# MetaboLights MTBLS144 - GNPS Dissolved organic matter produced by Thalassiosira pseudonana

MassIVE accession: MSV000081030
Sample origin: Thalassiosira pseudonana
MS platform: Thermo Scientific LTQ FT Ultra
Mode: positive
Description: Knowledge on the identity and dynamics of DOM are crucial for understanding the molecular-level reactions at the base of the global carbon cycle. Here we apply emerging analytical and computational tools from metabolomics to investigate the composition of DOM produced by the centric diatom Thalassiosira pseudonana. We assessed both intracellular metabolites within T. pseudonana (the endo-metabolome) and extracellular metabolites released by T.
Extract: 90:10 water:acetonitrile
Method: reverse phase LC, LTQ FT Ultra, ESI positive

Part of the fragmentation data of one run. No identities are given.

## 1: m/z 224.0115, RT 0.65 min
Ion m/z & I \\
200.9827 & 3 \\
197.1031 & 3 \\
195.0258 & 3 \\
193.1386 & 2 \\
183.9440 & 5 \\
182.8812 & 100 \\
182.0349 & 17 \\
180.8642 & 3 \\
178.0809 & 9 \\
176.9907 & 5 \\
167.0656 & 2 \\
165.0098 & 3 \\
163.1416 & 3 \\
149.0500 & 10 \\

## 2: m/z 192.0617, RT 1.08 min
Ion m/z & I \\
162.8273 & 4 \\
156.0879 & 3 \\
154.9810 & 5 \\
150.9057 & 78 \\
149.9500 & 100 \\
147.1500 & 2 \\
145.9207 & 2 \\
145.0061 & 43 \\

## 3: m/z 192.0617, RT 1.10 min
Ion m/z & I \\
162.8841 & 3 \\
155.9422 & 8 \\
154.9510 & 9 \\
150.9582 & 100 \\
149.9292 & 77 \\
146.9863 & 2 \\
145.9781 & 3 \\
145.0086 & 56 \\
85.0809 & 2 \\

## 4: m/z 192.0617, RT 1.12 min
Ion m/z & I \\
155.9922 & 7 \\
154.9324 & 7 \\
150.9158 & 100 \\
149.9422 & 62 \\
144.9536 & 50 \\
85.0465 & 3 \\

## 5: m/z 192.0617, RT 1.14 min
Ion m/z & I \\
162.8928 & 2 \\
155.9843 & 9 \\
154.9286 & 11 \\
150.8836 & 100 \\
149.9736 & 57 \\
146.0219 & 4 \\
144.9994 & 58 \\
135.9545 & 3 \\
132.9601 & 2 \\
85.0625 & 5 \\

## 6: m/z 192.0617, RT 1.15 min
Ion m/z & I \\
163.0373 & 2 \\
156.0208 & 10 \\
154.8889 & 10 \\
150.9068 & 100 \\
149.9601 & 61 \\
145.9490 & 4 \\
144.9742 & 61 \\
136.0602 & 4 \\
85.0532 & 2 \\

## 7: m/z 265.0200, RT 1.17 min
Ion m/z & I \\
241.7411 & 5 \\
223.9055 & 100 \\
144.0474 & 15 \\
139.0495 & 3 \\
122.0688 & 24 \\

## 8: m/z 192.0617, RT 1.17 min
Ion m/z & I \\
155.9998 & 11 \\
154.9632 & 15 \\
150.9204 & 100 \\
149.9471 & 58 \\
148.1277 & 2 \\
144.9502 & 63 \\
135.9722 & 3 \\
85.0164 & 3 \\

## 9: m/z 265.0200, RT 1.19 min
Ion m/z & I \\
241.7582 & 6 \\
223.8979 & 100 \\
144.0375 & 18 \\
139.0152 & 5 \\
127.0761 & 2 \\
122.0553 & 33 \\

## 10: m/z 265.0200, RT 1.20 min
Ion m/z & I \\
241.7560 & 6 \\
223.8983 & 100 \\
144.0028 & 31 \\
139.1064 & 7 \\
127.0229 & 2 \\
122.0777 & 51 \\

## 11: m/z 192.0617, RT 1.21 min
Ion m/z & I \\
156.0287 & 8 \\
154.9389 & 10 \\
150.9165 & 100 \\
149.9543 & 65 \\
144.9765 & 25 \\
136.1250 & 3 \\

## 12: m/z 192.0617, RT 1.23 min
Ion m/z & I \\
164.9587 & 2 \\
155.9560 & 3 \\
154.9145 & 7 \\
150.9090 & 98 \\
149.9495 & 100 \\
145.1136 & 19 \\

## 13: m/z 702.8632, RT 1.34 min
Ion m/z & I \\
634.6025 & 40 \\
566.6459 & 100 \\
498.6012 & 24 \\
430.6839 & 87 \\
362.7188 & 15 \\
226.9256 & 5 \\

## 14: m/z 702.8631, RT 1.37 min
Ion m/z & I \\
634.5991 & 37 \\
566.6904 & 100 \\
498.6770 & 23 \\
430.7671 & 83 \\
362.7331 & 14 \\
226.8973 & 6 \\

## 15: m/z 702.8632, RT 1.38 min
Ion m/z & I \\
634.6056 & 36 \\
566.6415 & 100 \\
430.7567 & 87 \\
362.7750 & 12 \\
226.9391 & 6 \\

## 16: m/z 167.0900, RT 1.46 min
Ion m/z & I \\
140.0607 & 8 \\
139.0771 & 90 \\
125.9081 & 100 \\
122.0207 & 27 \\

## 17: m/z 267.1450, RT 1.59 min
Ion m/z & I \\
240.0511 & 6 \\
239.1169 & 67 \\
238.0551 & 10 \\
237.0975 & 100 \\
222.1114 & 7 \\
221.0938 & 9 \\
209.1352 & 20 \\
204.0169 & 6 \\
192.0726 & 3 \\
144.0535 & 3 \\
139.0869 & 10 \\
124.0627 & 9 \\
123.0641 & 6 \\
122.0673 & 45 \\

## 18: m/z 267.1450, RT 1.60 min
Ion m/z & I \\
240.0619 & 7 \\
239.1132 & 72 \\
238.1078 & 13 \\
237.1030 & 100 \\
222.0630 & 7 \\
221.0998 & 10 \\
210.1240 & 3 \\
209.1012 & 21 \\
204.0887 & 5 \\
192.0952 & 3 \\
139.0966 & 10 \\
124.0773 & 8 \\
123.1077 & 5 \\
122.0524 & 45 \\

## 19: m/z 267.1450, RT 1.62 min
Ion m/z & I \\
240.0879 & 10 \\
239.0614 & 75 \\
238.0979 & 12 \\
237.0753 & 100 \\
222.0359 & 8 \\
221.1331 & 10 \\
219.0518 & 2 \\
209.0941 & 23 \\
204.1197 & 5 \\
192.0392 & 3 \\
139.0963 & 11 \\
124.0740 & 8 \\
123.0298 & 6 \\
122.0707 & 44 \\

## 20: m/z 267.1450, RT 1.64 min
Ion m/z & I \\
240.1388 & 8 \\
239.0793 & 76 \\
238.1375 & 11 \\
237.0518 & 100 \\
222.0528 & 9 \\
221.1666 & 10 \\
210.2232 & 2 \\
209.0831 & 24 \\
204.1200 & 6 \\
150.0310 & 2 \\
139.0884 & 10 \\
124.0373 & 8 \\
123.0388 & 5 \\
122.0621 & 46 \\

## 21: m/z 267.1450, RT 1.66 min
Ion m/z & I \\
240.0946 & 9 \\
239.0616 & 76 \\
238.1138 & 12 \\
237.0373 & 100 \\
222.0677 & 10 \\
221.1304 & 10 \\
210.1061 & 3 \\
209.1058 & 24 \\
204.1087 & 7 \\
192.0789 & 2 \\
139.1057 & 11 \\
124.0787 & 11 \\
123.0504 & 5 \\
122.0964 & 47 \\

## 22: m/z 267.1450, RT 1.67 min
Ion m/z & I \\
240.0837 & 6 \\
239.1188 & 76 \\
238.0723 & 10 \\
237.1255 & 100 \\
222.0952 & 8 \\
221.0816 & 9 \\
209.1426 & 20 \\
204.0703 & 5 \\
192.0956 & 2 \\
139.0525 & 10 \\
124.0380 & 10 \\
123.0763 & 6 \\
122.0752 & 43 \\

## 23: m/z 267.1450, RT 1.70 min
Ion m/z & I \\
240.0957 & 7 \\
239.0660 & 76 \\
238.1192 & 14 \\
237.0500 & 100 \\
222.0612 & 7 \\
221.1217 & 12 \\
209.0837 & 24 \\
204.1306 & 5 \\
192.0435 & 3 \\
149.9779 & 2 \\
139.0632 & 13 \\
124.0530 & 10 \\
123.0340 & 6 \\
122.0681 & 49 \\

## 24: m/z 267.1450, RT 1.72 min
Ion m/z & I \\
240.1871 & 8 \\
239.1550 & 79 \\
238.0690 & 15 \\
237.1416 & 100 \\
222.1359 & 7 \\
221.0573 & 10 \\
210.1133 & 3 \\
209.1241 & 22 \\
204.0648 & 6 \\
192.0564 & 3 \\
139.0582 & 12 \\
124.0351 & 11 \\
123.0842 & 7 \\
122.0538 & 47 \\

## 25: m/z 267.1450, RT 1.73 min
Ion m/z & I \\
240.0784 & 10 \\
239.1441 & 78 \\
238.0379 & 16 \\
237.1210 & 100 \\
226.9753 & 3 \\
225.9342 & 3 \\
222.1035 & 7 \\
221.1182 & 13 \\
209.1090 & 24 \\
204.0825 & 5 \\
139.0551 & 11 \\
124.0359 & 15 \\
123.0652 & 8 \\
122.0416 & 51 \\

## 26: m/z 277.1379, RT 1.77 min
Ion m/z & I \\
234.9453 & 2 \\
152.0504 & 2 \\
151.0189 & 28 \\
140.0524 & 5 \\
139.0272 & 100 \\
127.0576 & 30 \\

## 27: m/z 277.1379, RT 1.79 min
Ion m/z & I \\
235.0129 & 3 \\
151.0719 & 28 \\
140.0157 & 6 \\
139.0849 & 100 \\
127.0251 & 30 \\

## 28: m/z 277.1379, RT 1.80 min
Ion m/z & I \\
151.0324 & 31 \\
140.0125 & 6 \\
139.0627 & 100 \\
127.0759 & 31 \\

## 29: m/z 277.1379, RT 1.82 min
Ion m/z & I \\
234.9387 & 2 \\
151.0812 & 29 \\
139.9946 & 5 \\
139.0402 & 100 \\
127.0214 & 32 \\

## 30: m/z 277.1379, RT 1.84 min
Ion m/z & I \\
234.9912 & 2 \\
152.0276 & 2 \\
151.0271 & 32 \\
140.0061 & 5 \\
139.0889 & 100 \\
127.0399 & 30 \\

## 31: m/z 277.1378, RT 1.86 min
Ion m/z & I \\
234.9840 & 2 \\
152.1680 & 2 \\
151.0118 & 30 \\
140.0237 & 6 \\
139.0744 & 100 \\
127.0640 & 30 \\

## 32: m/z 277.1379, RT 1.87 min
Ion m/z & I \\
235.0033 & 3 \\
152.0134 & 2 \\
151.0245 & 31 \\
140.0331 & 6 \\
139.0306 & 100 \\
127.0889 & 31 \\

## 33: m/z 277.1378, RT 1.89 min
Ion m/z & I \\
277.1370 & 3 \\
234.9684 & 2 \\
151.0394 & 29 \\
140.0618 & 5 \\
139.0165 & 100 \\
127.1028 & 30 \\

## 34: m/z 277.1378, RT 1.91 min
Ion m/z & I \\
235.1723 & 4 \\
151.0148 & 28 \\
140.0121 & 6 \\
139.0261 & 100 \\
127.0722 & 31 \\

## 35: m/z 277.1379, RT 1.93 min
Ion m/z & I \\
234.9800 & 3 \\
152.0415 & 2 \\
150.9895 & 30 \\
140.0461 & 6 \\
139.0604 & 100 \\
127.0678 & 31 \\

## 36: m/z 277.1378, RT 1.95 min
Ion m/z & I \\
235.0075 & 4 \\
151.0347 & 32 \\
139.9967 & 6 \\
139.0486 & 100 \\
127.0205 & 31 \\

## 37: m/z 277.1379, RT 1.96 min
Ion m/z & I \\
234.9682 & 3 \\
151.0584 & 31 \\
140.0263 & 5 \\
139.0553 & 100 \\
127.0388 & 30 \\

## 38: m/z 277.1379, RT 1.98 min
Ion m/z & I \\
235.0385 & 2 \\
151.0385 & 29 \\
140.0441 & 6 \\
139.0234 & 100 \\
127.0983 & 31 \\

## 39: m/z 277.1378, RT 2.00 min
Ion m/z & I \\
235.0279 & 2 \\
151.9575 & 2 \\
151.0412 & 32 \\
140.0001 & 6 \\
139.0060 & 100 \\
127.0700 & 34 \\

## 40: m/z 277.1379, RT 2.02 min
Ion m/z & I \\
150.9901 & 30 \\
140.0482 & 6 \\
139.0262 & 100 \\
127.1090 & 33 \\

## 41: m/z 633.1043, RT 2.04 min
Ion m/z & I \\
586.9640 & 3 \\
318.0070 & 12 \\
316.9512 & 100 \\
298.9920 & 5 \\
271.0449 & 11 \\
212.9843 & 8 \\

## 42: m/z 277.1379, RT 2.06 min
Ion m/z & I \\
151.0359 & 28 \\
140.0873 & 5 \\
139.0499 & 100 \\
127.0696 & 27 \\

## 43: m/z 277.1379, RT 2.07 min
Ion m/z & I \\
152.0124 & 2 \\
151.0421 & 31 \\
140.0233 & 5 \\
139.0085 & 100 \\
127.0862 & 30 \\

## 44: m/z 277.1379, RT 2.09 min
Ion m/z & I \\
151.0146 & 28 \\
139.9864 & 5 \\
139.0678 & 100 \\
127.0538 & 28 \\

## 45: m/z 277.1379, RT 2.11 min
Ion m/z & I \\
235.1379 & 2 \\
150.9989 & 31 \\
140.0514 & 5 \\
139.0597 & 100 \\
127.0539 & 33 \\

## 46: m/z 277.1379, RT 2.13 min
Ion m/z & I \\
151.0515 & 32 \\
140.0377 & 6 \\
139.0730 & 100 \\
127.0681 & 31 \\

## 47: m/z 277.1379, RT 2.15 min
Ion m/z & I \\
235.1155 & 5 \\
151.0628 & 29 \\
140.0521 & 5 \\
139.0285 & 100 \\
127.0886 & 33 \\

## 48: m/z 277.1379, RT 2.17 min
Ion m/z & I \\
235.1123 & 6 \\
151.0412 & 28 \\
140.0629 & 6 \\
139.0042 & 100 \\
127.0947 & 30 \\

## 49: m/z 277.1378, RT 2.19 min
Ion m/z & I \\
235.8740 & 3 \\
235.1631 & 9 \\
150.9943 & 28 \\
140.0377 & 6 \\
139.0666 & 100 \\
127.0796 & 31 \\

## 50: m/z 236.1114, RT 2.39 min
Ion m/z & I \\
195.8367 & 5 \\
194.9077 & 12 \\
193.8626 & 100 \\
154.9408 & 9 \\
153.1428 & 3 \\
152.0820 & 34 \\
114.0585 & 3 \\

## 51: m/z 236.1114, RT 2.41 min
Ion m/z & I \\
195.8738 & 4 \\
194.8741 & 9 \\
193.9398 & 100 \\
179.0732 & 2 \\
176.9984 & 3 \\
154.8876 & 7 \\
153.0237 & 2 \\
152.0640 & 39 \\
113.9346 & 3 \\

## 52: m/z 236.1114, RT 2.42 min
Ion m/z & I \\
236.1148 & 32 \\
211.7551 & 2 \\
195.9239 & 6 \\
194.8275 & 9 \\
193.9095 & 100 \\
193.1742 & 3 \\
154.9229 & 10 \\
152.0248 & 22 \\
113.9535 & 2 \\

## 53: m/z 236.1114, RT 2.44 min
Ion m/z & I \\
195.8214 & 10 \\
194.8506 & 9 \\
193.8219 & 100 \\
179.0575 & 2 \\
154.9299 & 10 \\
152.0341 & 9 \\
113.9077 & 3 \\

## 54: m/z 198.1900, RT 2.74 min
Ion m/z & I \\
161.1216 & 26 \\
156.9816 & 100 \\
155.9804 & 81 \\
155.0188 & 23 \\
151.0488 & 11 \\
141.1475 & 16 \\
139.0940 & 15 \\
128.0991 & 13 \\
121.0714 & 15 \\
114.0886 & 16 \\
100.1146 & 22 \\
97.0934 & 26 \\
95.1250 & 22 \\
69.0807 & 20 \\

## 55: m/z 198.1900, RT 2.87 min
Ion m/z & I \\
170.1143 & 8 \\
161.0496 & 14 \\
156.9928 & 100 \\
156.0350 & 68 \\
155.0124 & 21 \\
152.0510 & 6 \\
141.1238 & 8 \\
138.9772 & 11 \\
138.1722 & 9 \\
128.1197 & 7 \\
121.1352 & 12 \\
111.0907 & 8 \\
97.1208 & 18 \\
93.0432 & 11 \\

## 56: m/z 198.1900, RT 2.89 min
Ion m/z & I \\
170.1307 & 8 \\
169.1671 & 9 \\
161.0047 & 18 \\
157.9725 & 15 \\
157.0811 & 100 \\
156.0135 & 73 \\
155.1120 & 23 \\
141.0638 & 9 \\
139.0190 & 13 \\
128.0794 & 12 \\
121.0941 & 10 \\
111.1096 & 8 \\
107.0600 & 24 \\
97.0732 & 17 \\

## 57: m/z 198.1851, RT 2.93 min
Ion m/z & I \\
162.0283 & 7 \\
161.0343 & 9 \\
156.9628 & 100 \\
155.9102 & 52 \\
154.9411 & 14 \\
152.0658 & 7 \\
140.9930 & 12 \\
138.1431 & 8 \\
107.1393 & 11 \\
97.1023 & 16 \\
95.1284 & 9 \\
83.0598 & 18 \\
79.0384 & 9 \\
69.0047 & 10 \\

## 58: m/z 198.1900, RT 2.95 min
Ion m/z & I \\
156.9690 & 100 \\
155.9915 & 59 \\
155.0204 & 15 \\
152.0896 & 8 \\
141.0424 & 14 \\
139.0977 & 9 \\
138.0584 & 12 \\
137.0114 & 8 \\
121.0503 & 13 \\
106.9907 & 13 \\
97.1023 & 19 \\
93.0330 & 15 \\
83.0668 & 14 \\
81.0992 & 8 \\

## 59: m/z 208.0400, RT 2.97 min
Ion m/z & I \\
181.1431 & 8 \\
179.9773 & 8 \\
178.9012 & 3 \\
176.0023 & 3 \\
175.1087 & 4 \\
166.9273 & 33 \\
165.8967 & 14 \\
165.0357 & 7 \\
163.0000 & 9 \\
161.9532 & 14 \\
160.9480 & 100 \\
149.0437 & 6 \\
147.1308 & 7 \\
145.1199 & 6 \\

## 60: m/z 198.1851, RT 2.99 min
Ion m/z & I \\
170.0890 & 11 \\
161.1345 & 19 \\
156.8975 & 100 \\
155.8895 & 68 \\
155.0358 & 25 \\
152.1493 & 11 \\
141.1299 & 13 \\
137.1732 & 19 \\
121.1554 & 12 \\
114.1353 & 10 \\
97.0604 & 14 \\
93.0591 & 16 \\
83.0962 & 17 \\
79.0332 & 11 \\

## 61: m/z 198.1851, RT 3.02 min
Ion m/z & I \\
161.0393 & 11 \\
156.9144 & 100 \\
156.0266 & 76 \\
155.0779 & 20 \\
153.9265 & 8 \\
152.0390 & 10 \\
141.1837 & 15 \\
139.0154 & 12 \\
138.1807 & 11 \\
111.1495 & 12 \\
97.0896 & 22 \\
95.1244 & 10 \\
93.0849 & 13 \\
69.0895 & 10 \\

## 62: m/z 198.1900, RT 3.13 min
Ion m/z & I \\
169.0499 & 7 \\
156.9171 & 100 \\
155.9175 & 46 \\
154.9944 & 12 \\
153.9077 & 7 \\
152.0669 & 11 \\
141.0621 & 12 \\
138.0014 & 13 \\
125.1631 & 7 \\
121.1342 & 12 \\
100.1229 & 8 \\
97.1072 & 20 \\
93.0759 & 13 \\
83.1005 & 16 \\

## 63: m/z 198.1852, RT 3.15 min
Ion m/z & I \\
170.0710 & 7 \\
161.0436 & 12 \\
156.9418 & 100 \\
155.9496 & 59 \\
154.9922 & 12 \\
141.1412 & 14 \\
139.0793 & 8 \\
137.0252 & 8 \\
114.1548 & 12 \\
110.9601 & 9 \\
107.1066 & 16 \\
81.1053 & 10 \\
79.1147 & 9 \\
69.0940 & 8 \\

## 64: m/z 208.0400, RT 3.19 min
Ion m/z & I \\
180.1085 & 3 \\
178.9582 & 11 \\
167.9841 & 3 \\
167.0767 & 27 \\
165.9329 & 10 \\
164.9546 & 7 \\
163.9922 & 4 \\
163.1219 & 6 \\
162.0361 & 8 \\
160.9731 & 100 \\
159.0123 & 2 \\
151.1222 & 5 \\
150.1440 & 4 \\
133.1582 & 2 \\

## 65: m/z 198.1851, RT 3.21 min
Ion m/z & I \\
198.1870 & 100 \\
170.1553 & 2 \\
156.9201 & 29 \\
155.9641 & 16 \\
155.0837 & 3 \\
152.0332 & 3 \\
141.0506 & 2 \\
139.0577 & 3 \\
137.0941 & 2 \\
121.1102 & 3 \\
114.1422 & 3 \\
107.1214 & 3 \\
93.1215 & 3 \\
83.0852 & 5 \\

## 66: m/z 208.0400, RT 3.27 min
Ion m/z & I \\
179.0772 & 3 \\
176.0055 & 3 \\
168.0219 & 5 \\
166.8199 & 45 \\
165.9673 & 11 \\
165.0852 & 5 \\
163.0751 & 5 \\
161.9532 & 10 \\
161.0296 & 100 \\
151.1521 & 3 \\
149.0129 & 3 \\
133.0580 & 3 \\
106.0878 & 3 \\
73.0817 & 3 \\

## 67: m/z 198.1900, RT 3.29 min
Ion m/z & I \\
163.1058 & 7 \\
156.8551 & 100 \\
155.9518 & 49 \\
155.0080 & 12 \\
141.1013 & 12 \\
139.0772 & 14 \\
138.1674 & 9 \\
125.1226 & 8 \\
111.0705 & 8 \\
107.0130 & 9 \\
97.1243 & 14 \\
95.0604 & 11 \\
85.9619 & 8 \\
81.0510 & 14 \\

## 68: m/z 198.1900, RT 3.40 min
Ion m/z & I \\
161.0012 & 9 \\
156.9059 & 100 \\
156.0007 & 80 \\
155.0198 & 14 \\
152.0788 & 10 \\
125.0959 & 10 \\
121.1091 & 10 \\
114.1374 & 9 \\
111.1135 & 10 \\
107.1307 & 12 \\
97.0565 & 21 \\
95.0214 & 15 \\
93.0908 & 14 \\
81.0844 & 14 \\

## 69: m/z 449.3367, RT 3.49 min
Ion m/z & I \\
417.2609 & 17 \\
412.4012 & 29 \\
410.4562 & 16 \\
408.9302 & 41 \\
407.7530 & 100 \\
406.8340 & 31 \\
403.7791 & 25 \\
403.0525 & 25 \\
386.9434 & 15 \\
327.1201 & 39 \\
326.1151 & 26 \\
318.7196 & 22 \\
302.8170 & 29 \\
267.2457 & 37 \\

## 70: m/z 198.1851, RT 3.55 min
Ion m/z & I \\
157.8451 & 7 \\
156.8885 & 100 \\
156.0081 & 55 \\
155.0790 & 16 \\
154.0408 & 7 \\
152.0204 & 8 \\
151.0168 & 8 \\
141.1659 & 10 \\
138.8967 & 6 \\
114.0351 & 9 \\
106.9846 & 14 \\
94.9725 & 9 \\
81.0975 & 7 \\
69.0748 & 7 \\

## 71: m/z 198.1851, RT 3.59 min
Ion m/z & I \\
169.9981 & 7 \\
168.2076 & 7 \\
161.0452 & 10 \\
156.8907 & 100 \\
156.0233 & 49 \\
155.1089 & 12 \\
154.0251 & 7 \\
125.0356 & 9 \\
114.1385 & 7 \\
110.9582 & 10 \\
109.0828 & 6 \\
97.0574 & 15 \\
92.9956 & 6 \\
83.0680 & 16 \\

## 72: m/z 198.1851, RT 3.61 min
Ion m/z & I \\
170.0233 & 8 \\
169.0423 & 7 \\
156.8865 & 100 \\
156.0084 & 59 \\
154.9336 & 16 \\
152.0383 & 10 \\
141.1375 & 11 \\
139.1013 & 7 \\
121.1543 & 13 \\
107.1144 & 10 \\
97.0455 & 19 \\
93.0386 & 7 \\
83.1015 & 17 \\
81.0581 & 7 \\

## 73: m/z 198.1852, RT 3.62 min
Ion m/z & I \\
170.1342 & 7 \\
169.0012 & 11 \\
168.1761 & 8 \\
156.9237 & 100 \\
155.9505 & 81 \\
155.0127 & 24 \\
152.0623 & 8 \\
150.9978 & 8 \\
141.1454 & 16 \\
138.0907 & 13 \\
121.1623 & 11 \\
107.1139 & 9 \\
97.0592 & 23 \\
93.0789 & 12 \\

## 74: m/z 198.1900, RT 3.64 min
Ion m/z & I \\
169.0236 & 9 \\
160.9397 & 7 \\
156.9082 & 100 \\
155.9799 & 64 \\
155.0722 & 15 \\
152.0880 & 14 \\
141.1018 & 15 \\
139.0345 & 7 \\
137.9292 & 12 \\
135.1485 & 8 \\
111.0275 & 10 \\
97.1050 & 22 \\
93.0930 & 13 \\
83.0551 & 13 \\

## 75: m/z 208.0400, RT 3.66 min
Ion m/z & I \\
180.0020 & 7 \\
179.1031 & 10 \\
173.0014 & 3 \\
170.9371 & 2 \\
167.0171 & 25 \\
165.0065 & 6 \\
162.9773 & 5 \\
161.9705 & 12 \\
160.9064 & 100 \\
151.1575 & 8 \\
148.9879 & 4 \\
147.1191 & 4 \\
133.1426 & 4 \\

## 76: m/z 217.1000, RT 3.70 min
Ion m/z & I \\
189.0990 & 7 \\
188.2083 & 5 \\
187.2339 & 3 \\
181.0858 & 7 \\
179.0452 & 4 \\
177.0363 & 26 \\
175.8073 & 32 \\
174.9118 & 100 \\
173.8101 & 19 \\
173.0192 & 10 \\
171.0333 & 20 \\
157.0560 & 5 \\
155.0734 & 7 \\
127.0606 & 7 \\

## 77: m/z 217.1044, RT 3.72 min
Ion m/z & I \\
195.0088 & 6 \\
192.9190 & 5 \\
189.1352 & 11 \\
187.0761 & 9 \\
181.1103 & 9 \\
176.9514 & 39 \\
176.0519 & 35 \\
174.9561 & 100 \\
173.9020 & 18 \\
173.1007 & 22 \\
171.9953 & 10 \\
171.0955 & 17 \\
170.1136 & 10 \\
157.0636 & 6 \\

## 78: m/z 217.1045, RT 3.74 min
Ion m/z & I \\
194.9366 & 7 \\
189.9485 & 8 \\
184.9910 & 7 \\
181.1639 & 10 \\
176.8571 & 46 \\
176.0549 & 58 \\
174.9529 & 100 \\
173.9067 & 19 \\
173.1095 & 26 \\
172.1844 & 19 \\
170.8989 & 17 \\
169.7924 & 8 \\
155.0800 & 12 \\
130.0764 & 7 \\

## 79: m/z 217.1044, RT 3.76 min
Ion m/z & I \\
199.1752 & 8 \\
187.0761 & 8 \\
184.8238 & 9 \\
182.1770 & 7 \\
176.9597 & 23 \\
175.9651 & 63 \\
174.9134 & 100 \\
173.9856 & 25 \\
173.0614 & 21 \\
171.0527 & 17 \\
170.1752 & 10 \\
157.0501 & 9 \\
155.0269 & 12 \\
99.0127 & 11 \\

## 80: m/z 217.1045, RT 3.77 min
Ion m/z & I \\
188.1043 & 6 \\
186.8843 & 6 \\
181.1458 & 11 \\
176.9484 & 30 \\
175.9378 & 66 \\
174.9201 & 100 \\
173.9601 & 17 \\
172.9664 & 20 \\
171.9895 & 7 \\
171.0483 & 40 \\
169.9892 & 8 \\
161.8932 & 9 \\
155.0774 & 10 \\
147.1073 & 8 \\

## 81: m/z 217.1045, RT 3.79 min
Ion m/z & I \\
192.9810 & 4 \\
189.1251 & 5 \\
181.0878 & 9 \\
176.9799 & 34 \\
175.8569 & 57 \\
174.9464 & 100 \\
173.0156 & 14 \\
172.2099 & 5 \\
171.0154 & 28 \\
160.1557 & 3 \\
151.9575 & 3 \\
130.0051 & 7 \\
127.9180 & 3 \\

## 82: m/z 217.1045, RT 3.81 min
Ion m/z & I \\
194.9342 & 8 \\
189.1540 & 20 \\
187.0487 & 8 \\
184.9585 & 8 \\
181.0150 & 14 \\
177.0538 & 21 \\
175.8247 & 59 \\
174.9569 & 100 \\
173.9239 & 21 \\
172.9859 & 21 \\
171.0366 & 26 \\
170.1413 & 19 \\
155.1571 & 5 \\
143.0617 & 5 \\

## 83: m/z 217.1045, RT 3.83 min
Ion m/z & I \\
187.8183 & 8 \\
187.0148 & 8 \\
180.9930 & 9 \\
176.8492 & 43 \\
175.9570 & 91 \\
174.8550 & 100 \\
173.9402 & 17 \\
172.0595 & 11 \\
171.0325 & 29 \\
170.0410 & 33 \\
157.1907 & 15 \\
155.0896 & 19 \\
124.9873 & 7 \\
99.0882 & 7 \\

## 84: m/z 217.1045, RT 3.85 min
Ion m/z & I \\
194.9376 & 9 \\
190.1009 & 7 \\
189.0852 & 7 \\
181.0825 & 9 \\
177.0001 & 52 \\
175.9414 & 65 \\
174.8656 & 100 \\
172.9858 & 12 \\
172.1728 & 10 \\
170.9804 & 30 \\
160.1252 & 14 \\
155.0805 & 12 \\
129.1316 & 8 \\
111.0835 & 16 \\

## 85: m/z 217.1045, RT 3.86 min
Ion m/z & I \\
182.1257 & 5 \\
181.0889 & 16 \\
177.0905 & 52 \\
175.9176 & 47 \\
174.8634 & 100 \\
173.9833 & 19 \\
173.0435 & 9 \\
171.9901 & 9 \\
171.0017 & 31 \\
170.1466 & 9 \\
155.1175 & 11 \\
143.0112 & 4 \\
135.1757 & 6 \\
129.9989 & 4 \\

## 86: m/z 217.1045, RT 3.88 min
Ion m/z & I \\
189.1847 & 7 \\
180.9350 & 9 \\
180.0696 & 8 \\
176.8941 & 34 \\
175.9233 & 61 \\
174.9400 & 100 \\
173.8242 & 24 \\
172.9517 & 20 \\
171.0218 & 39 \\
170.0110 & 12 \\
159.8709 & 7 \\
155.0529 & 11 \\
151.1482 & 7 \\
111.0673 & 16 \\

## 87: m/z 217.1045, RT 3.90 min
Ion m/z & I \\
189.0138 & 7 \\
180.9637 & 14 \\
177.0760 & 34 \\
175.9274 & 60 \\
174.9290 & 100 \\
173.8590 & 16 \\
173.1039 & 16 \\
171.0013 & 18 \\
170.0710 & 6 \\
155.0306 & 20 \\
153.0509 & 7 \\
152.1213 & 11 \\
142.9619 & 8 \\
123.1518 & 6 \\

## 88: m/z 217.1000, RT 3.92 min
Ion m/z & I \\
196.0923 & 8 \\
195.0367 & 10 \\
185.1609 & 8 \\
180.8820 & 21 \\
180.0140 & 9 \\
176.9780 & 46 \\
175.9316 & 54 \\
174.8950 & 100 \\
173.8796 & 20 \\
173.1002 & 17 \\
170.8704 & 20 \\
170.1202 & 18 \\
157.0074 & 6 \\
154.9110 & 10 \\

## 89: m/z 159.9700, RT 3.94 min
Ion m/z & I \\
141.9138 & 11 \\
132.0950 & 5 \\
131.0620 & 2 \\
128.1119 & 6 \\
122.9319 & 4 \\
119.0230 & 9 \\
117.9771 & 69 \\
116.9380 & 2 \\
116.0543 & 12 \\
115.0024 & 15 \\
114.0040 & 8 \\
109.1162 & 2 \\
98.0099 & 100 \\
96.9485 & 76 \\

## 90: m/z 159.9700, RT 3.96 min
Ion m/z & I \\
141.8866 & 5 \\
132.1237 & 4 \\
125.9257 & 3 \\
123.0823 & 3 \\
119.1082 & 6 \\
117.9215 & 40 \\
117.0437 & 5 \\
115.9704 & 14 \\
114.9991 & 18 \\
114.0169 & 6 \\
108.9929 & 3 \\
97.9848 & 100 \\
96.9342 & 84 \\
91.0483 & 4 \\

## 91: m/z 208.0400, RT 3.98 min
Ion m/z & I \\
178.8594 & 8 \\
174.8399 & 2 \\
170.9692 & 3 \\
168.0599 & 5 \\
166.8351 & 32 \\
166.0003 & 11 \\
164.9864 & 5 \\
162.9515 & 12 \\
162.0304 & 7 \\
160.9791 & 100 \\
151.9557 & 2 \\
151.1530 & 3 \\
146.9467 & 3 \\
131.0939 & 3 \\
